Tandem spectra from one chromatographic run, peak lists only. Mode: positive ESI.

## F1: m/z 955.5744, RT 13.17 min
| m/z | rel. int. |
|---|---|
| 647.4755 | 11 |
| 657.6481 | 18 |
| 663.4732 | 28 |
| 677.3785 | 100 |
| 695.3355 | 76 |
| 897.4760 | 24 |
| 899.5027 | 90 |
| 925.5795 | 41 |
| 927.5955 | 22 |
| 937.7018 | 18 |

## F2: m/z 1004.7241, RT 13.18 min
| m/z | rel. int. |
|---|---|
| 323.3123 | 43 |
| 415.1721 | 31 |
| 652.3261 | 58 |
| 677.1022 | 29 |
| 731.4106 | 100 |
| 748.8366 | 41 |
| 836.4543 | 31 |
| 944.5149 | 60 |
| 986.5731 | 39 |
| 988.1190 | 33 |

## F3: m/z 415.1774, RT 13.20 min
| m/z | rel. int. |
|---|---|
| 107.0463 | 71 |
| 149.0738 | 17 |
| 159.1116 | 59 |
| 201.1006 | 33 |
| 213.1569 | 15 |
| 219.1191 | 50 |
| 231.1582 | 32 |
| 249.1597 | 68 |
| 267.1638 | 15 |
| 309.1989 | 100 |

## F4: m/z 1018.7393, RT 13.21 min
| m/z | rel. int. |
|---|---|
| 415.0564 | 13 |
| 663.4600 | 17 |
| 809.2647 | 10 |
| 867.7000 | 12 |
| 933.3578 | 12 |
| 955.5583 | 100 |
| 957.6631 | 12 |
| 958.6783 | 46 |
| 999.9346 | 15 |
| 1001.7279 | 19 |

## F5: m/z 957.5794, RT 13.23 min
| m/z | rel. int. |
|---|---|
| 677.3055 | 27 |
| 678.3788 | 25 |
| 679.5922 | 19 |
| 697.0925 | 39 |
| 745.5393 | 19 |
| 897.3527 | 49 |
| 900.7330 | 79 |
| 901.6241 | 100 |
| 921.5107 | 19 |
| 927.6349 | 25 |

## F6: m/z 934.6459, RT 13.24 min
| m/z | rel. int. |
|---|---|
| 637.3093 | 17 |
| 692.5165 | 13 |
| 693.2737 | 52 |
| 731.4665 | 37 |
| 748.7587 | 68 |
| 749.4422 | 100 |
| 787.4648 | 27 |
| 805.1771 | 18 |
| 843.6046 | 21 |
| 899.7539 | 25 |

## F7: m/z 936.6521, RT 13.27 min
| m/z | rel. int. |
|---|---|
| 659.4121 | 98 |
| 661.5663 | 37 |
| 694.4885 | 39 |
| 695.2686 | 24 |
| 733.5343 | 46 |
| 748.6975 | 22 |
| 750.3771 | 52 |
| 751.3027 | 100 |
| 789.6731 | 26 |
| 901.6859 | 59 |

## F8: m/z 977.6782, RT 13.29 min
| m/z | rel. int. |
|---|---|
| 609.4271 | 29 |
| 631.5206 | 29 |
| 680.2178 | 29 |
| 685.3572 | 47 |
| 700.3016 | 43 |
| 722.1925 | 30 |
| 831.6990 | 89 |
| 910.3583 | 30 |
| 917.5244 | 100 |
| 933.0218 | 34 |

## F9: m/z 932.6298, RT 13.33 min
| m/z | rel. int. |
|---|---|
| 520.3884 | 43 |
| 647.3252 | 41 |
| 657.7521 | 33 |
| 745.4125 | 88 |
| 787.4575 | 100 |
| 847.4278 | 65 |
| 872.5703 | 97 |
| 897.7497 | 48 |
| 900.4373 | 55 |
| 914.7015 | 54 |

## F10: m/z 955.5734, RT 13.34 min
| m/z | rel. int. |
|---|---|
| 663.7427 | 3 |
| 843.5429 | 27 |
| 871.9567 | 5 |
| 873.3466 | 10 |
| 895.6585 | 5 |
| 897.8072 | 4 |
| 898.5516 | 11 |
| 899.5420 | 100 |

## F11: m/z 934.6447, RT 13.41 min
| m/z | rel. int. |
|---|---|
| 693.3455 | 70 |
| 731.4740 | 59 |
| 749.2017 | 87 |
| 766.5428 | 53 |
| 818.5537 | 42 |
| 852.1509 | 57 |
| 874.4331 | 100 |
| 902.4258 | 72 |
| 903.7124 | 35 |
| 904.3983 | 37 |

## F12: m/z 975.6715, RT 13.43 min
| m/z | rel. int. |
|---|---|
| 521.4676 | 24 |
| 671.2638 | 26 |
| 712.0189 | 28 |
| 816.6298 | 51 |
| 890.5580 | 72 |
| 893.3034 | 68 |
| 915.5307 | 51 |
| 917.7997 | 100 |
| 933.1503 | 39 |
| 943.3763 | 61 |

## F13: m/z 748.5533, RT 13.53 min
| m/z | rel. int. |
|---|---|
| 184.0755 | 53 |
| 476.3813 | 29 |
| 494.3992 | 38 |
| 504.3959 | 48 |
| 522.3982 | 100 |
| 730.6089 | 22 |

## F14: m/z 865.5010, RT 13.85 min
| m/z | rel. int. |
|---|---|
| 463.1937 | 44 |
| 464.2027 | 3 |
| 481.1915 | 3 |
| 509.1996 | 100 |
| 510.1788 | 6 |
| 527.2401 | 6 |
| 847.5264 | 5 |
| 865.4930 | 84 |

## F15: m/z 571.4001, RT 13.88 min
| m/z | rel. int. |
|---|---|
| 357.3418 | 23 |
| 436.9258 | 32 |
| 489.2478 | 25 |
| 497.2878 | 32 |
| 503.2360 | 24 |
| 508.3965 | 31 |
| 511.4740 | 33 |
| 527.3218 | 28 |
| 553.6852 | 37 |
| 554.5474 | 100 |

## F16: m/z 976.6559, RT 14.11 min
| m/z | rel. int. |
|---|---|
| 457.1259 | 24 |
| 513.2669 | 13 |
| 563.1144 | 7 |
| 569.3754 | 22 |
| 621.8129 | 14 |
| 623.0795 | 100 |
| 677.3953 | 7 |
| 678.5682 | 19 |
| 679.2513 | 38 |
| 735.3640 | 15 |

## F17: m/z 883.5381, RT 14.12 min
| m/z | rel. int. |
|---|---|
| 339.3319 | 5 |
| 341.3593 | 5 |
| 587.4943 | 3 |
| 622.8067 | 3 |
| 623.5230 | 100 |
| 624.4792 | 3 |
| 798.5969 | 3 |
| 801.9863 | 5 |
| 825.4529 | 9 |
| 826.3930 | 4 |

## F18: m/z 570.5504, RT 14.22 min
| m/z | rel. int. |
|---|---|
| 135.1101 | 16 |
| 163.2012 | 6 |
| 225.1705 | 53 |
| 272.2743 | 100 |
| 328.2838 | 12 |
| 371.3435 | 6 |
| 488.5675 | 7 |
| 496.5852 | 19 |
| 552.6288 | 12 |
| 553.4794 | 35 |

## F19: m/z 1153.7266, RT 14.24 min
| m/z | rel. int. |
|---|---|
| 428.2279 | 57 |
| 825.4527 | 55 |
| 879.7531 | 49 |
| 897.1331 | 52 |
| 1028.5686 | 64 |
| 1093.5675 | 100 |
| 1094.5699 | 61 |
| 1112.0933 | 52 |
| 1123.5330 | 60 |
| 1138.5408 | 85 |

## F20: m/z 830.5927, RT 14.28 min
| m/z | rel. int. |
|---|---|
| 207.9740 | 45 |
| 548.5420 | 27 |
| 645.5979 | 100 |
| 743.6136 | 60 |
| 771.7556 | 56 |
| 772.6030 | 39 |
| 798.7310 | 27 |
| 800.1059 | 35 |
| 812.4354 | 86 |
| 813.5077 | 33 |

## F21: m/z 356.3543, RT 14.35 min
| m/z | rel. int. |
|---|---|
| 90.0000 | 5 |
| 106.0569 | 6 |
| 258.2597 | 5 |
| 269.2848 | 7 |
| 313.3504 | 12 |
| 325.1215 | 5 |
| 337.2799 | 9 |
| 338.3476 | 100 |
| 339.3828 | 6 |
| 356.3576 | 55 |

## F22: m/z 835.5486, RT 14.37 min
| m/z | rel. int. |
|---|---|
| 120.9668 | 9 |
| 168.0278 | 24 |
| 266.0052 | 100 |
| 570.5502 | 26 |
| 592.5349 | 5 |

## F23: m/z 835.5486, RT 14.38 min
| m/z | rel. int. |
|---|---|
| 265.9214 | 100 |
| 570.5469 | 52 |
| 592.6950 | 5 |
| 690.5720 | 25 |
| 737.5970 | 10 |
| 777.4304 | 3 |
| 817.5463 | 3 |

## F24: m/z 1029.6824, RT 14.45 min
| m/z | rel. int. |
|---|---|
| 751.4689 | 78 |
| 785.6059 | 48 |
| 798.4882 | 59 |
| 818.7379 | 52 |
| 913.4745 | 57 |
| 931.5463 | 63 |
| 955.3828 | 50 |
| 971.5992 | 52 |
| 993.5374 | 100 |
| 999.3629 | 56 |

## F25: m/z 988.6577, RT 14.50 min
| m/z | rel. int. |
|---|---|
| 469.3230 | 26 |
| 525.3727 | 15 |
| 563.3275 | 8 |
| 581.3492 | 17 |
| 633.7524 | 14 |
| 635.1234 | 100 |
| 690.4471 | 15 |
| 691.3013 | 42 |
| 746.5460 | 9 |
| 747.3442 | 16 |

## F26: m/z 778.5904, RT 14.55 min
| m/z | rel. int. |
|---|---|
| 183.9870 | 100 |
| 185.0521 | 20 |
| 186.0738 | 8 |
| 423.2806 | 5 |
| 463.3779 | 6 |
| 514.4814 | 9 |
| 637.4949 | 4 |
| 719.6014 | 5 |
| 760.6396 | 19 |
| 761.6400 | 6 |

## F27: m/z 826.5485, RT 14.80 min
| m/z | rel. int. |
|---|---|
| 183.9340 | 31 |
| 742.4457 | 37 |
| 758.3620 | 31 |
| 763.1530 | 31 |
| 766.2562 | 65 |
| 767.3460 | 88 |
| 782.9790 | 38 |
| 807.9877 | 56 |
| 808.6492 | 100 |
| 826.5391 | 78 |

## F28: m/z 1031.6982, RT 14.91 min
| m/z | rel. int. |
|---|---|
| 279.0972 | 47 |
| 853.6339 | 48 |
| 955.5898 | 42 |
| 968.5089 | 43 |
| 971.7264 | 60 |
| 1001.2544 | 70 |
| 1013.9242 | 42 |
| 1014.7997 | 34 |
| 1017.3718 | 95 |
| 1031.7075 | 100 |

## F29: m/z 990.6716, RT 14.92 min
| m/z | rel. int. |
|---|---|
| 471.1523 | 42 |
| 527.2155 | 21 |
| 563.1485 | 9 |
| 583.2603 | 34 |
| 635.5479 | 12 |
| 636.5835 | 37 |
| 637.2098 | 100 |
| 691.8507 | 17 |
| 693.1007 | 88 |
| 749.1599 | 27 |

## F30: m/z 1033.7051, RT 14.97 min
| m/z | rel. int. |
|---|---|
| 525.4456 | 27 |
| 703.7797 | 36 |
| 750.9095 | 35 |
| 845.7367 | 25 |
| 869.5451 | 30 |
| 897.6439 | 45 |
| 973.3579 | 65 |
| 998.1757 | 34 |
| 1015.3229 | 45 |
| 1016.5322 | 100 |

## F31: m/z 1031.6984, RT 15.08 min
| m/z | rel. int. |
|---|---|
| 607.3992 | 43 |
| 665.6038 | 43 |
| 879.6128 | 100 |
| 880.7859 | 47 |
| 910.3090 | 61 |
| 928.1678 | 94 |
| 946.2739 | 98 |
| 970.9738 | 59 |
| 971.6143 | 71 |
| 988.1714 | 59 |

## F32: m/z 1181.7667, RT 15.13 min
| m/z | rel. int. |
|---|---|
| 632.6401 | 65 |
| 842.9597 | 100 |
| 853.3482 | 59 |
| 879.9275 | 72 |
| 903.6501 | 84 |
| 919.9910 | 75 |
| 1096.6038 | 97 |
| 1118.2228 | 67 |
| 1121.3275 | 60 |
| 1139.0035 | 69 |

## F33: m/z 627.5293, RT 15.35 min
| m/z | rel. int. |
|---|---|
| 203.2556 | 4 |
| 269.2377 | 4 |
| 270.2678 | 4 |
| 271.2870 | 3 |
| 321.2871 | 3 |
| 339.3461 | 57 |
| 340.3279 | 100 |
| 341.3123 | 57 |

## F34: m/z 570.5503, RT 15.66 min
| m/z | rel. int. |
|---|---|
| 121.0548 | 5 |
| 123.1140 | 6 |
| 135.1018 | 9 |
| 137.1148 | 4 |
| 149.1286 | 7 |
| 207.2194 | 5 |
| 225.1842 | 48 |
| 254.2899 | 25 |
| 272.2926 | 100 |
| 328.3573 | 11 |

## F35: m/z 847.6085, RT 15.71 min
| m/z | rel. int. |
|---|---|
| 283.1624 | 37 |
| 459.3263 | 43 |
| 461.2281 | 53 |
| 491.2181 | 35 |
| 509.3329 | 100 |
| 765.3051 | 39 |
| 786.3884 | 39 |
| 788.4883 | 34 |
| 789.5601 | 39 |
| 829.7040 | 42 |

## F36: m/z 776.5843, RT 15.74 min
| m/z | rel. int. |
|---|---|
| 184.0364 | 39 |
| 504.3741 | 45 |
| 522.3613 | 100 |
| 717.4368 | 11 |
| 758.5422 | 7 |

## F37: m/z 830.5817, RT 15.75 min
| m/z | rel. int. |
|---|---|
| 475.3050 | 8 |
| 570.6365 | 16 |
| 645.4578 | 11 |
| 743.4831 | 100 |
| 744.6303 | 13 |
| 748.5787 | 8 |
| 749.4927 | 7 |
| 771.5170 | 15 |
| 812.6713 | 23 |
| 813.5162 | 8 |

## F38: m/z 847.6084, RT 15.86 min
| m/z | rel. int. |
|---|---|
| 221.9251 | 53 |
| 283.1202 | 56 |
| 284.1378 | 64 |
| 285.1471 | 32 |
| 505.2412 | 32 |
| 647.5551 | 26 |
| 662.6912 | 29 |
| 746.4756 | 77 |
| 789.3568 | 100 |
| 829.5598 | 39 |

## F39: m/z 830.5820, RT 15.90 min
| m/z | rel. int. |
|---|---|
| 265.9870 | 13 |
| 459.1760 | 16 |
| 570.5898 | 44 |
| 571.5916 | 19 |
| 743.4879 | 100 |
| 744.4077 | 24 |
| 745.5017 | 14 |
| 771.4911 | 46 |
| 772.5728 | 17 |
| 812.5247 | 27 |

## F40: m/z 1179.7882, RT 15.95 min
| m/z | rel. int. |
|---|---|
| 653.3628 | 40 |
| 902.5327 | 40 |
| 915.5699 | 52 |
| 994.2288 | 50 |
| 1006.0153 | 33 |
| 1039.8840 | 36 |
| 1106.3293 | 100 |
| 1119.5609 | 46 |
| 1121.9421 | 43 |
| 1144.6078 | 33 |

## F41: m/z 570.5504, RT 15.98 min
| m/z | rel. int. |
|---|---|
| 121.1317 | 4 |
| 123.1438 | 4 |
| 135.0694 | 9 |
| 137.0747 | 5 |
| 149.1574 | 6 |
| 207.1904 | 5 |
| 225.1401 | 43 |
| 272.2368 | 100 |
| 328.3407 | 11 |
| 496.5254 | 12 |

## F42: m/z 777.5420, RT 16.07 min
| m/z | rel. int. |
|---|---|
| 110.0218 | 4 |
| 120.9667 | 15 |
| 184.0744 | 6 |
| 207.9992 | 100 |
| 570.5501 | 28 |
| 592.5323 | 10 |

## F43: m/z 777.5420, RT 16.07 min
| m/z | rel. int. |
|---|---|
| 184.0623 | 6 |
| 207.9472 | 100 |
| 461.3347 | 4 |
| 570.5627 | 83 |
| 592.5311 | 35 |
| 610.6574 | 5 |
| 679.6070 | 26 |
| 690.4910 | 85 |
| 717.5552 | 6 |
| 718.4958 | 8 |

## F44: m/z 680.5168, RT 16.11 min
| m/z | rel. int. |
|---|---|
| 184.0744 | 100 |
| 185.0780 | 27 |
| 186.0788 | 13 |

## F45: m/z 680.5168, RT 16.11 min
| m/z | rel. int. |
|---|---|
| 183.9937 | 100 |
| 185.0036 | 27 |
| 185.9945 | 11 |

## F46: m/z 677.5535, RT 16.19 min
| m/z | rel. int. |
|---|---|
| 184.0744 | 100 |
| 185.0782 | 29 |
| 186.0790 | 13 |

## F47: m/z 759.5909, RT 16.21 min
| m/z | rel. int. |
|---|---|
| 281.0106 | 6 |
| 447.4822 | 6 |
| 572.6147 | 6 |
| 573.5887 | 7 |
| 618.6107 | 13 |
| 635.4717 | 6 |
| 697.5435 | 6 |
| 700.3967 | 46 |
| 701.5230 | 100 |
| 742.3216 | 9 |

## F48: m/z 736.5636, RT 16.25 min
| m/z | rel. int. |
|---|---|
| 184.0289 | 44 |
| 311.1633 | 4 |
| 551.5392 | 4 |
| 595.4274 | 92 |
| 663.3690 | 5 |
| 677.5450 | 4 |
| 678.6459 | 45 |
| 701.5486 | 3 |
| 718.5777 | 100 |
| 719.5203 | 17 |

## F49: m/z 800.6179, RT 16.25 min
| m/z | rel. int. |
|---|---|
| 146.9828 | 56 |
| 184.0747 | 17 |
| 461.2559 | 3 |
| 570.5511 | 3 |
| 595.4752 | 24 |
| 617.4572 | 100 |
| 712.4895 | 9 |
| 713.4965 | 19 |
| 741.4527 | 15 |

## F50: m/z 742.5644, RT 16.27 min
| m/z | rel. int. |
|---|---|
| 184.0151 | 100 |
| 570.4297 | 16 |
| 618.4466 | 86 |
| 619.5878 | 4 |
| 683.4417 | 19 |
| 686.8494 | 7 |
| 707.7148 | 4 |
| 724.6521 | 13 |
| 725.5255 | 4 |
| 742.5632 | 9 |

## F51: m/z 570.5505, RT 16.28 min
| m/z | rel. int. |
|---|---|
| 121.0750 | 5 |
| 135.0744 | 12 |
| 137.0687 | 5 |
| 149.1191 | 9 |
| 151.1079 | 4 |
| 225.1765 | 50 |
| 254.2888 | 23 |
| 272.2965 | 100 |
| 328.3457 | 13 |
| 496.5525 | 13 |

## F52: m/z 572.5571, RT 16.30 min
| m/z | rel. int. |
|---|---|
| 135.1249 | 12 |
| 225.2096 | 36 |
| 226.1727 | 46 |
| 254.2683 | 19 |
| 255.3219 | 23 |
| 272.3004 | 84 |
| 273.2904 | 100 |
| 274.2730 | 36 |
| 497.5704 | 11 |
| 498.5878 | 16 |

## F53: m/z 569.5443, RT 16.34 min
| m/z | rel. int. |
|---|---|
| 123.1222 | 7 |
| 135.0869 | 9 |
| 137.1497 | 4 |
| 149.1606 | 7 |
| 225.1645 | 55 |
| 253.2686 | 27 |
| 271.2629 | 100 |
| 281.1878 | 5 |
| 327.3410 | 11 |
| 495.4869 | 12 |

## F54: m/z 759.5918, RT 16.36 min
| m/z | rel. int. |
|---|---|
| 433.2512 | 27 |
| 447.3244 | 49 |
| 573.6809 | 16 |
| 618.6296 | 32 |
| 699.5125 | 21 |
| 700.4836 | 100 |
| 701.5452 | 88 |
| 702.7795 | 17 |
| 716.3799 | 31 |
| 741.1901 | 18 |

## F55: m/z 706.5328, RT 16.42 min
| m/z | rel. int. |
|---|---|
| 184.0190 | 100 |
| 184.9654 | 30 |
| 185.9984 | 13 |

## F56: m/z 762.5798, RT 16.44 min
| m/z | rel. int. |
|---|---|
| 184.0743 | 100 |
| 198.8848 | 5 |
| 374.2209 | 5 |
| 465.2383 | 6 |
| 469.3818 | 5 |
| 528.5187 | 6 |
| 538.1786 | 5 |
| 554.3765 | 5 |
| 633.7271 | 5 |
| 670.9155 | 5 |

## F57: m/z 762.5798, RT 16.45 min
| m/z | rel. int. |
|---|---|
| 184.0925 | 29 |
| 476.3997 | 6 |
| 550.3443 | 18 |
| 563.5994 | 18 |
| 577.5750 | 20 |
| 603.7507 | 5 |
| 621.4916 | 100 |
| 703.3445 | 12 |
| 704.6645 | 53 |
| 744.7167 | 12 |

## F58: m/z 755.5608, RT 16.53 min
| m/z | rel. int. |
|---|---|
| 184.0744 | 100 |
| 185.0781 | 13 |
| 570.5507 | 29 |
| 755.5720 | 3 |

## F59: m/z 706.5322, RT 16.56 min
| m/z | rel. int. |
|---|---|
| 184.0744 | 100 |
| 185.0780 | 26 |
| 186.0788 | 12 |

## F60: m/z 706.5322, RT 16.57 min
| m/z | rel. int. |
|---|---|
| 184.0671 | 100 |
| 185.0709 | 30 |
| 186.0677 | 13 |

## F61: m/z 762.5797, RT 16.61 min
| m/z | rel. int. |
|---|---|
| 117.0709 | 4 |
| 184.0743 | 100 |
| 337.2773 | 9 |
| 621.4890 | 12 |
| 649.8463 | 3 |

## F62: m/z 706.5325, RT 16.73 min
| m/z | rel. int. |
|---|---|
| 184.0744 | 100 |
| 185.0779 | 28 |
| 186.0788 | 12 |

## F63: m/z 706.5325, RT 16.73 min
| m/z | rel. int. |
|---|---|
| 184.0183 | 100 |
| 185.0135 | 32 |
| 186.0203 | 13 |
| 482.3945 | 5 |

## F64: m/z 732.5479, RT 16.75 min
| m/z | rel. int. |
|---|---|
| 184.0155 | 100 |
| 185.0509 | 31 |
| 186.0432 | 14 |

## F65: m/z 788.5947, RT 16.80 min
| m/z | rel. int. |
|---|---|
| 184.0746 | 100 |
| 185.0777 | 12 |
| 193.9060 | 6 |
| 230.8762 | 6 |
| 291.1109 | 6 |
| 350.2704 | 6 |
| 470.3718 | 7 |
| 493.8991 | 6 |
| 623.5429 | 7 |
| 674.4565 | 7 |

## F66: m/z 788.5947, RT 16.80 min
| m/z | rel. int. |
|---|---|
| 184.1195 | 18 |
| 577.5977 | 9 |
| 603.5012 | 28 |
| 610.7174 | 7 |
| 647.5121 | 14 |
| 728.5884 | 9 |
| 729.6176 | 34 |
| 730.6188 | 100 |
| 744.3235 | 6 |
| 770.6363 | 14 |

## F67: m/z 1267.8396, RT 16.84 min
| m/z | rel. int. |
|---|---|
| 705.6067 | 17 |
| 826.6733 | 13 |
| 843.2446 | 18 |
| 875.6074 | 39 |
| 1041.4646 | 100 |
| 1096.8385 | 44 |
| 1097.6626 | 94 |
| 1153.9572 | 17 |
| 1205.2412 | 20 |
| 1209.9543 | 83 |

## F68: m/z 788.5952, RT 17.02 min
| m/z | rel. int. |
|---|---|
| 183.9952 | 8 |
| 367.1759 | 6 |
| 577.5553 | 6 |
| 603.5845 | 32 |
| 647.6091 | 11 |
| 729.7621 | 16 |
| 730.5760 | 100 |
| 770.7002 | 9 |
| 771.7017 | 5 |
| 788.5923 | 7 |

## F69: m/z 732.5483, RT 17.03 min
| m/z | rel. int. |
|---|---|
| 184.0042 | 100 |
| 184.9899 | 25 |
| 185.9814 | 12 |

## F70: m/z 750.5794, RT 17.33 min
| m/z | rel. int. |
|---|---|
| 183.9907 | 20 |
| 495.2126 | 4 |
| 497.3033 | 4 |
| 565.5393 | 15 |
| 607.6194 | 5 |
| 609.4346 | 80 |
| 691.4847 | 15 |
| 692.5106 | 100 |
| 693.2861 | 5 |
| 732.5761 | 4 |

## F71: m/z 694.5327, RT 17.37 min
| m/z | rel. int. |
|---|---|
| 184.0746 | 100 |
| 185.0782 | 28 |
| 186.0790 | 12 |

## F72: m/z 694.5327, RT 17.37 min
| m/z | rel. int. |
|---|---|
| 184.0430 | 100 |
| 185.0396 | 32 |
| 186.0503 | 13 |

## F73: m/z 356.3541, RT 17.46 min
| m/z | rel. int. |
|---|---|
| 106.1203 | 48 |
| 173.0940 | 36 |
| 196.1114 | 9 |
| 265.2214 | 28 |
| 282.2859 | 62 |
| 294.3497 | 99 |
| 296.0898 | 61 |
| 313.7510 | 100 |
| 328.3145 | 94 |

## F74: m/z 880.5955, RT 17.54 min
| m/z | rel. int. |
|---|---|
| 184.0741 | 68 |
| 324.0192 | 5 |
| 364.7229 | 5 |
| 465.2393 | 12 |
| 509.2030 | 18 |
| 553.8524 | 6 |
| 697.5093 | 9 |
| 704.4561 | 5 |
| 744.9382 | 5 |
| 793.4796 | 100 |

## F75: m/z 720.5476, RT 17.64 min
| m/z | rel. int. |
|---|---|
| 184.0744 | 100 |
| 185.0780 | 26 |
| 186.0789 | 11 |
| 720.5457 | 13 |

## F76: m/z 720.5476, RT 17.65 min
| m/z | rel. int. |
|---|---|
| 184.0233 | 100 |
| 185.0238 | 27 |
| 186.0460 | 10 |

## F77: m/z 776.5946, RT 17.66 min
| m/z | rel. int. |
|---|---|
| 184.0560 | 34 |
| 524.4500 | 5 |
| 577.5536 | 100 |
| 591.5795 | 85 |
| 603.6356 | 35 |
| 635.6511 | 16 |
| 717.4183 | 19 |
| 718.6693 | 35 |
| 733.6091 | 10 |
| 759.6262 | 6 |

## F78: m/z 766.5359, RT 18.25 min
| m/z | rel. int. |
|---|---|
| 146.9827 | 100 |
| 184.0745 | 97 |
| 339.2913 | 8 |
| 340.2950 | 9 |
| 341.2977 | 6 |
| 561.4911 | 41 |
| 583.4734 | 70 |
| 625.5141 | 17 |
| 707.4667 | 17 |
| 766.5473 | 6 |

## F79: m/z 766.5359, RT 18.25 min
| m/z | rel. int. |
|---|---|
| 184.0488 | 4 |
| 583.5338 | 15 |
| 623.6200 | 5 |
| 624.6587 | 13 |
| 625.7502 | 99 |
| 707.0370 | 9 |
| 707.7241 | 100 |

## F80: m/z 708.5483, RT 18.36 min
| m/z | rel. int. |
|---|---|
| 184.0745 | 100 |
| 185.0781 | 28 |
| 186.0789 | 12 |

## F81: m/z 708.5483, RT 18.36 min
| m/z | rel. int. |
|---|---|
| 183.9885 | 100 |
| 185.0054 | 27 |
| 186.0044 | 11 |

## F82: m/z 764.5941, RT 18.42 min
| m/z | rel. int. |
|---|---|
| 184.0049 | 3 |
| 623.4681 | 100 |
| 706.5993 | 17 |
| 746.6301 | 12 |

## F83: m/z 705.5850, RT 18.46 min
| m/z | rel. int. |
|---|---|
| 184.0744 | 100 |
| 185.0783 | 27 |
| 186.0790 | 14 |

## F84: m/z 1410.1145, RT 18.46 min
| m/z | rel. int. |
|---|---|
| 703.5122 | 62 |
| 704.5680 | 64 |
| 706.5120 | 78 |
| 707.5255 | 73 |
| 720.5256 | 9 |
| 721.6033 | 8 |
| 889.5469 | 100 |
| 890.5972 | 99 |

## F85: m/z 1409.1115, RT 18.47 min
| m/z | rel. int. |
|---|---|
| 703.5626 | 70 |
| 706.5162 | 87 |
| 717.5999 | 3 |
| 720.6287 | 9 |
| 888.7560 | 17 |
| 889.6182 | 100 |

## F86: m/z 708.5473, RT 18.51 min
| m/z | rel. int. |
|---|---|
| 184.0744 | 100 |
| 185.0780 | 27 |
| 186.0788 | 13 |

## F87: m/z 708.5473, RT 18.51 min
| m/z | rel. int. |
|---|---|
| 184.0306 | 100 |
| 185.0377 | 30 |
| 186.0800 | 15 |

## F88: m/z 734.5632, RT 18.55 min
| m/z | rel. int. |
|---|---|
| 184.0312 | 100 |
| 185.0600 | 28 |
| 186.0824 | 11 |

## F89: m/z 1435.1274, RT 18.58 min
| m/z | rel. int. |
|---|---|
| 702.5883 | 3 |
| 703.5613 | 45 |
| 717.5096 | 4 |
| 732.4884 | 77 |
| 746.5011 | 7 |
| 914.1213 | 4 |
| 915.5394 | 100 |

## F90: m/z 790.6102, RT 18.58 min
| m/z | rel. int. |
|---|---|
| 184.0208 | 45 |
| 262.2942 | 6 |
| 524.3691 | 5 |
| 591.5237 | 6 |
| 604.7907 | 3 |
| 605.5621 | 29 |
| 610.6244 | 14 |
| 628.6038 | 7 |
| 649.5378 | 100 |
| 732.5642 | 49 |

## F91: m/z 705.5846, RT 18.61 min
| m/z | rel. int. |
|---|---|
| 184.0744 | 100 |
| 185.0780 | 31 |
| 186.0788 | 13 |

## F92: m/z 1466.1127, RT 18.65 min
| m/z | rel. int. |
|---|---|
| 732.6392 | 60 |
| 733.6345 | 100 |
| 734.6022 | 50 |
| 746.6321 | 6 |
| 747.6239 | 14 |
| 748.6258 | 8 |
| 915.5503 | 3 |
| 916.6658 | 5 |
| 917.6630 | 3 |
| 1407.2605 | 5 |

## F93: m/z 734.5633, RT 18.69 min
| m/z | rel. int. |
|---|---|
| 184.0229 | 100 |
| 185.0372 | 26 |
| 186.0458 | 12 |

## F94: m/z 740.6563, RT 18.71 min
| m/z | rel. int. |
|---|---|
| 184.0236 | 100 |
| 185.0083 | 30 |
| 186.0029 | 13 |
| 599.5310 | 15 |
| 722.7490 | 15 |

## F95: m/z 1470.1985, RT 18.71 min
| m/z | rel. int. |
|---|---|
| 732.5150 | 80 |
| 738.5620 | 63 |
| 746.5377 | 9 |
| 914.3014 | 6 |
| 915.5581 | 100 |

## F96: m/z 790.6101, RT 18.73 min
| m/z | rel. int. |
|---|---|
| 184.0207 | 100 |
| 524.3899 | 11 |
| 605.6602 | 10 |
| 649.4542 | 25 |
| 731.3262 | 8 |
| 732.5183 | 100 |

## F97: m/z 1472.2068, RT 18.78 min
| m/z | rel. int. |
|---|---|
| 732.5458 | 54 |
| 733.5793 | 71 |
| 734.5720 | 42 |
| 738.6876 | 35 |
| 739.6858 | 62 |
| 740.6500 | 33 |
| 747.6255 | 8 |
| 915.5500 | 41 |
| 916.6368 | 100 |
| 917.6353 | 61 |

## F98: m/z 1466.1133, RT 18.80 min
| m/z | rel. int. |
|---|---|
| 732.5543 | 71 |
| 733.5744 | 100 |
| 734.5666 | 69 |
| 746.5713 | 10 |
| 747.6271 | 18 |
| 748.6370 | 10 |
| 915.5203 | 3 |
| 916.6975 | 6 |
| 917.6443 | 3 |
| 1407.2048 | 6 |

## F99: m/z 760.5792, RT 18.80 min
| m/z | rel. int. |
|---|---|
| 184.0745 | 100 |
| 185.0780 | 24 |
| 186.0788 | 9 |
| 577.5668 | 13 |
| 701.5598 | 18 |

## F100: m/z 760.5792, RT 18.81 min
| m/z | rel. int. |
|---|---|
| 184.0241 | 68 |
| 185.0393 | 15 |
| 186.0600 | 4 |
| 577.6845 | 5 |
| 700.7325 | 8 |
| 701.5698 | 100 |
| 702.3602 | 3 |

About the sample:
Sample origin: Homo sapiens
MS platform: LTQ Orbitrap Velos
Preparation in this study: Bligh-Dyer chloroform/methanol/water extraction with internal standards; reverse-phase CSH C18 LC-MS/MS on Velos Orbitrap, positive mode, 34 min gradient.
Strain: HEK293T
Material: cells
Time: 48 h
Data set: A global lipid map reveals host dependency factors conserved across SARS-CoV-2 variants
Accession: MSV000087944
